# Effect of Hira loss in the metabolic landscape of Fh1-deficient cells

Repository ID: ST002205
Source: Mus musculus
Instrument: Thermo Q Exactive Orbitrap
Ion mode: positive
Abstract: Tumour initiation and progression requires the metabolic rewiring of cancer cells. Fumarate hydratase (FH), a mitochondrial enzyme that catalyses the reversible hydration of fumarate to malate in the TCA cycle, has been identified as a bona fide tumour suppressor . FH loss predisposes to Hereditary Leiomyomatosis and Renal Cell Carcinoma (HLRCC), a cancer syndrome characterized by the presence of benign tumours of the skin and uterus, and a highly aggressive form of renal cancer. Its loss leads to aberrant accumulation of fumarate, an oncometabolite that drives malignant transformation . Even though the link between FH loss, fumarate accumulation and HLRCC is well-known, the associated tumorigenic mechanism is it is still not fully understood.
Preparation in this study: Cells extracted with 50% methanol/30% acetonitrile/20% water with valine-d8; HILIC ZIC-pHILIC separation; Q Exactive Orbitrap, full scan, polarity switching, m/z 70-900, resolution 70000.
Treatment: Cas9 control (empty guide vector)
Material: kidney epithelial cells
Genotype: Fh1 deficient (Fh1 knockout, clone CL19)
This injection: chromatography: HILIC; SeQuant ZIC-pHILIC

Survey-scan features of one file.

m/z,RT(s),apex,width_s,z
136.112,654,2.4e6,284,-
184.045,654,1.7e6,6,-
160.097,654,1.3e6,196,-
88.112,654,1.1e6,5,-
156.042,654,1.1e6,5,-
100.112,654,9.9e5,6,-
130.123,654,9.9e5,7,-
207.159,654,9.4e5,34,-
92.071,654,8.3e5,7,-
132.102,654,7.7e5,9,-
114.066,654,7.4e5,6,-
100.076,654,7.1e5,5,-
84.044,654,7.1e5,7,-
89.071,654,6.9e5,5,-
97.040,654,5.3e5,10,-
127.086,654,4.9e5,5,-
135.101,654,4.8e5,7,-
99.055,654,4.7e5,6,-
168.113,654,3.9e5,31,-
473.138,655,2.3e6,30,1
86.096,655,1.5e6,5,-
264.047,655,1.4e6,30,-
513.138,655,6.3e5,12,-
80.973,655,3.0e5,9,-
354.178,655,2.3e5,13,-
184.057,656,1.6e6,12,-
263.054,656,1.6e6,20,-
242.077,656,8.5e5,8,-
184.137,656,3.7e5,9,-
312.158,656,2.5e5,9,-
768.120,658,5.6e5,7,-
71.072,658,2.3e5,8,-
579.230,659,1.2e6,15,-
98.789,659,2.8e5,29,-
166.026,660,6.0e5,10,-
101.069,660,3.2e5,25,-
98.984,661,1.8e6,35,-
285.119,661,5.0e5,8,-
71.072,661,4.8e5,8,-
217.107,661,4.4e5,13,-
80.973,661,3.0e5,12,-
550.205,662,1.1e6,14,-
242.126,662,8.0e5,21,-
184.050,662,7.8e5,16,-
86.095,662,6.4e5,9,-
184.109,662,5.2e5,28,-
184.060,663,2.1e6,28,-
606.248,663,1.6e6,23,1
340.027,663,8.0e5,8,-
222.029,663,4.9e5,24,-
366.023,663,4.8e5,10,-
125.090,663,3.0e5,5,-
184.140,665,8.4e5,14,-
187.080,665,6.4e5,15,-
207.059,665,5.7e5,20,-
174.992,665,2.0e5,9,-
184.101,666,1.4e6,13,-
384.114,666,1.1e6,6,-
628.230,666,7.4e5,6,-
397.155,667,1.6e6,34,1
389.120,667,9.3e5,23,-
184.094,669,1.3e6,28,-
74.060,669,1.1e6,9,-
192.033,669,7.7e5,18,-
91.783,669,6.5e5,22,-
184.090,670,1.5e6,32,-
184.054,670,1.3e6,9,-
377.150,670,9.7e5,29,-
205.081,670,7.7e5,7,-
271.103,670,6.0e5,7,-
339.107,672,8.4e5,13,-
397.167,672,7.7e5,24,-
184.094,672,7.6e5,12,-
425.044,672,6.3e5,9,-
104.113,672,2.9e5,6,-
104.103,673,1.2e6,9,-
263.049,673,1.2e6,35,-
275.171,673,5.0e5,8,-
406.202,673,4.3e5,16,-
630.411,673,2.4e5,5,-
354.178,673,2.0e5,16,-
489.114,674,1.6e6,9,-
276.119,674,4.2e5,7,-
262.150,675,9.1e5,12,-
367.163,675,6.4e5,15,-
310.095,675,6.0e5,13,-
414.163,675,5.6e5,6,-
531.135,675,5.4e5,17,-
279.686,675,5.0e5,13,-
225.134,675,4.4e5,22,-
97.040,675,4.0e5,10,-
88.076,676,1.8e6,9,-
442.185,676,1.4e6,9,-
140.011,676,6.5e5,7,-
173.021,676,5.3e5,13,-
72.081,676,4.3e5,22,-
299.161,676,2.2e5,44,-
84.044,676,2.2e5,14,-
139.016,676,2.0e5,13,-
127.086,676,2.0e5,6,-
355.011,677,6.9e5,8,-
184.096,677,4.4e5,7,-
400.148,678,1.7e6,18,-
131.118,678,1.1e6,10,-
102.074,678,6.5e5,28,-
456.185,678,6.1e5,6,-
422.183,678,5.2e5,10,-
212.114,678,5.1e5,8,-
184.006,678,5.1e5,14,-
260.053,680,1.2e6,8,-
110.071,680,4.0e5,25,-
582.209,680,3.9e5,15,-
165.113,681,7.5e5,108,-
656.251,681,7.0e5,8,-
168.069,681,6.8e5,22,-
213.123,681,6.2e5,12,-
184.046,681,5.5e5,3,-
298.096,681,4.3e5,12,-
401.139,681,3.8e5,9,-
139.050,681,3.6e5,6,-
394.188,681,3.4e5,8,-
250.051,682,2.0e6,21,-
241.031,682,1.4e6,12,-
273.119,682,1.4e6,10,-
559.157,682,1.3e6,17,1
484.206,682,7.8e5,10,-
610.231,682,7.5e5,13,-
300.194,682,6.2e5,12,-
100.112,682,5.3e5,13,-
289.161,682,4.2e5,6,-
284.032,682,3.9e5,7,-
474.141,682,3.6e5,17,-
505.221,682,3.2e5,16,-
124.039,682,3.0e5,8,-
106.050,682,2.9e5,16,-
348.070,683,1.0e6,23,-
275.103,683,4.9e5,9,-
136.062,683,4.9e5,8,-
425.178,683,4.2e5,37,-
196.080,683,3.6e5,54,-
89.107,683,3.5e5,8,-
184.042,683,3.3e5,19,-
168.113,684,4.3e5,22,-
179.048,684,3.2e5,12,-
253.179,684,2.9e5,37,-
383.204,684,2.0e5,8,-
88.076,685,2.0e6,15,-
212.112,685,7.9e5,10,-
380.173,685,5.2e5,23,-
587.247,685,5.1e5,10,2
86.071,685,3.4e5,16,-
388.254,685,3.1e5,8,-
477.202,685,3.1e5,13,-
331.201,685,3.0e5,16,-
276.118,687,9.3e5,8,-
158.154,687,4.6e5,24,-
140.082,687,3.9e5,14,-
266.109,687,3.8e5,14,-
139.098,687,3.4e5,6,-
280.121,687,2.7e5,23,-
144.048,688,1.8e6,16,-
344.227,688,3.9e5,33,-
235.154,688,3.6e5,13,-
190.107,689,1.1e6,109,-
215.103,689,4.9e5,25,-
125.090,689,3.6e5,6,-
521.174,689,3.5e5,13,-
148.080,689,3.0e5,14,-
578.273,689,2.8e5,8,-
336.147,689,2.7e5,17,-
163.098,689,2.7e5,13,-
162.043,689,2.3e5,16,-
476.199,690,1.4e6,14,-
212.117,690,4.0e5,13,-
212.129,690,3.4e5,10,-
76.039,690,3.1e5,3,-
204.134,690,3.0e5,9,-
168.065,690,2.9e5,14,-
184.066,691,2.4e6,12,-
625.115,691,1.7e6,9,1
267.107,691,1.3e6,19,-
422.035,691,8.2e5,10,-
296.064,691,5.3e5,14,-
506.205,691,2.9e5,12,-
383.217,692,2.1e6,406,-
395.109,692,1.8e6,8,-
132.077,692,1.7e6,13,-
144.065,692,5.7e5,13,-
405.009,692,4.7e5,8,-
246.133,692,3.1e5,26,-
340.027,694,1.1e6,13,-
138.055,694,6.5e5,8,-
290.020,694,5.0e5,8,-
232.140,694,4.7e5,14,-
234.025,694,3.6e5,6,-
232.118,694,3.2e5,12,-
84.044,694,2.8e5,6,-
343.164,694,2.5e5,8,-
166.026,694,2.3e5,16,-
313.175,695,6.0e5,320,-
630.069,695,4.7e5,8,-
125.107,695,4.4e5,6,-
610.183,695,3.6e5,9,-
187.107,696,1.2e6,329,-
98.983,696,7.0e5,6,-
114.066,696,4.8e5,67,-
129.102,696,4.0e5,99,-
166.086,696,3.6e5,12,-
349.117,696,3.4e5,8,-
149.117,696,2.3e5,5,-
312.158,696,2.1e5,5,-
520.181,697,8.0e5,32,-
365.206,697,6.2e5,308,-
384.221,697,4.9e5,107,-
262.103,697,4.8e5,13,-
226.107,697,3.3e5,211,-
324.059,698,8.8e5,8,-
358.163,698,3.5e5,16,-
243.137,698,3.0e5,6,-
274.092,698,2.8e5,8,-
615.153,699,6.1e5,8,-
114.055,699,2.3e5,14,-
205.037,699,2.1e5,49,-
292.102,699,2.1e5,8,-
191.128,699,2.1e5,16,-
424.185,700,8.0e5,38,-
198.123,700,3.5e5,33,-
110.071,700,3.4e5,9,-
235.092,700,3.1e5,8,-
372.065,700,2.7e5,12,-
486.280,700,2.6e5,21,-
158.165,700,2.1e5,34,-
610.230,700,2.0e5,9,-
382.200,702,1.1e6,44,1
109.076,702,3.5e5,20,-
401.139,702,3.2e5,12,-
473.191,702,2.9e5,7,-
446.180,702,2.1e5,5,-
184.096,702,2.1e5,7,-
172.110,702,2.0e5,14,-
236.112,702,2.0e5,12,-
379.037,703,2.0e5,7,-
357.055,704,7.1e5,9,-
212.118,704,3.5e5,16,-
84.064,704,2.9e5,20,-
145.985,704,2.8e5,8,-
637.134,704,2.7e5,6,-
285.147,704,2.6e5,9,-
91.054,704,2.4e5,12,-
360.047,704,2.2e5,16,-
568.142,704,2.0e5,7,-
212.073,705,4.8e5,32,-
414.259,705,3.5e5,16,-
127.086,705,3.2e5,12,-
101.060,705,2.9e5,8,-
273.119,705,2.9e5,12,-
173.092,705,2.7e5,15,-
417.142,705,2.3e5,7,-
537.165,705,2.2e5,9,-
88.076,706,2.0e6,12,1
330.072,706,5.5e5,19,-
111.055,706,4.9e5,28,-
316.162,706,4.5e5,16,-
290.145,706,4.3e5,7,-
212.061,706,4.1e5,16,-
353.206,706,3.9e5,12,-
186.221,706,3.9e5,19,-
195.122,706,3.6e5,13,-
161.092,706,3.6e5,24,-
541.160,706,2.8e5,12,-
450.018,706,2.2e5,6,-
146.165,707,1.6e6,10,-
300.194,707,6.6e5,6,-
86.096,707,5.8e5,16,-
142.086,707,4.2e5,45,-
89.107,707,4.2e5,8,-
406.202,707,4.0e5,22,-
144.085,707,3.4e5,13,-
136.087,707,3.2e5,12,-
656.251,707,3.1e5,5,-
212.133,707,2.8e5,8,-
84.044,707,2.8e5,8,-
251.175,707,2.7e5,12,-
261.159,707,2.4e5,6,-
164.067,707,2.3e5,14,-
157.080,707,2.3e5,14,-
167.107,707,2.0e5,9,-
445.164,709,1.9e6,15,1
304.161,709,9.2e5,6,-
72.081,709,4.9e5,7,-
405.199,709,4.4e5,13,-
275.103,709,3.6e5,17,-
273.148,709,3.3e5,8,-
128.082,709,2.8e5,16,-
177.055,709,2.7e5,23,-
123.040,709,2.1e5,13,-
231.124,710,3.7e5,108,-
244.118,710,3.3e5,20,-
406.189,710,2.4e5,21,-
76.076,710,2.4e5,9,-
122.081,710,2.3e5,14,-
155.081,710,2.1e5,14,-
142.097,710,2.0e5,9,-
120.065,711,1.5e6,197,-
258.662,711,1.4e6,14,2
374.062,711,3.4e5,6,-
240.142,711,2.1e5,33,-
385.196,711,2.0e5,12,-
77.021,712,2.0e5,30,-
822.557,713,3.3e5,6,-
388.253,713,2.7e5,5,-
506.013,714,2.2e5,10,-
342.016,714,2.1e5,6,-
188.958,716,3.2e5,63,-
158.096,716,2.1e5,17,-
79.021,717,2.2e6,6,-
297.159,717,3.7e5,71,-
176.961,717,2.3e5,37,-
338.076,718,2.4e6,10,1
88.076,718,2.0e6,16,-
276.155,718,3.4e5,8,-
172.097,718,2.9e5,67,-
84.044,718,2.3e5,6,-
324.058,718,2.2e5,9,-
684.201,718,2.1e5,7,-
187.127,719,3.3e5,77,-
192.033,719,2.1e5,14,-
353.920,719,2.0e5,7,-
112.076,720,2.7e5,34,-
336.894,721,5.8e5,24,-
98.984,721,5.5e5,9,-
190.957,721,3.3e5,38,-
212.121,721,2.7e5,46,-
138.066,721,2.5e5,37,-
154.086,721,2.0e5,39,-
438.842,723,7.1e5,23,-
228.123,723,6.0e5,108,-
205.081,723,5.5e5,9,-
151.086,723,2.0e5,14,-
174.992,724,3.2e5,49,-
193.133,724,2.9e5,21,-
198.113,724,2.9e5,23,-
227.139,724,2.4e5,10,-
184.065,726,5.0e5,31,-
416.860,727,7.7e5,22,-
433.886,727,4.5e5,21,-
358.875,727,2.7e5,19,-
610.183,727,2.5e5,35,-
257.149,728,1.4e6,327,-
299.160,728,2.5e5,14,-
250.988,728,2.3e5,28,-
90.091,729,1.8e6,23,-
142.948,731,2.1e5,10,-
170.081,731,2.1e5,24,-
277.199,731,2.1e5,13,-
191.066,732,7.8e5,8,-
254.994,732,2.1e5,37,-
79.021,733,2.0e6,6,-
243.026,733,3.5e5,8,-
171.076,733,3.1e5,20,-
261.037,733,2.4e5,8,-
145.985,733,2.0e5,8,-
98.983,734,4.6e5,6,-
229.118,735,2.0e5,26,-
239.148,736,2.2e5,20,-
205.154,738,1.3e6,14,1
206.152,738,7.4e5,13,2
262.143,738,2.6e5,6,-
180.102,738,2.5e5,27,-
169.097,738,2.5e5,21,-
336.147,738,2.4e5,21,-
299.171,738,2.2e5,16,-
484.276,739,6.9e5,9,1
98.984,739,6.8e5,43,-
313.111,739,4.6e5,12,-
396.167,739,3.1e5,5,-
502.217,740,6.5e5,9,-
336.180,740,3.2e5,31,-
86.096,740,3.1e5,12,-
425.178,740,3.1e5,10,-
72.081,740,2.7e5,20,-
273.037,740,2.5e5,9,-
212.075,741,4.3e5,50,-
72.781,741,2.8e5,7,-
173.092,741,2.7e5,21,-
292.126,741,2.1e5,8,-
294.133,741,2.1e5,8,-
422.035,742,2.1e6,9,1
405.009,742,2.0e6,8,1
213.094,742,1.9e6,36,-
519.178,742,1.1e6,14,-
401.247,742,6.5e5,315,-
567.061,742,2.9e5,7,-
212.109,743,1.2e6,105,-
212.117,743,3.4e5,43,-
589.043,743,3.4e5,8,-
328.201,743,2.3e5,7,-
224.092,743,2.0e5,14,-
79.021,745,2.4e6,12,-
288.144,745,3.6e5,91,-
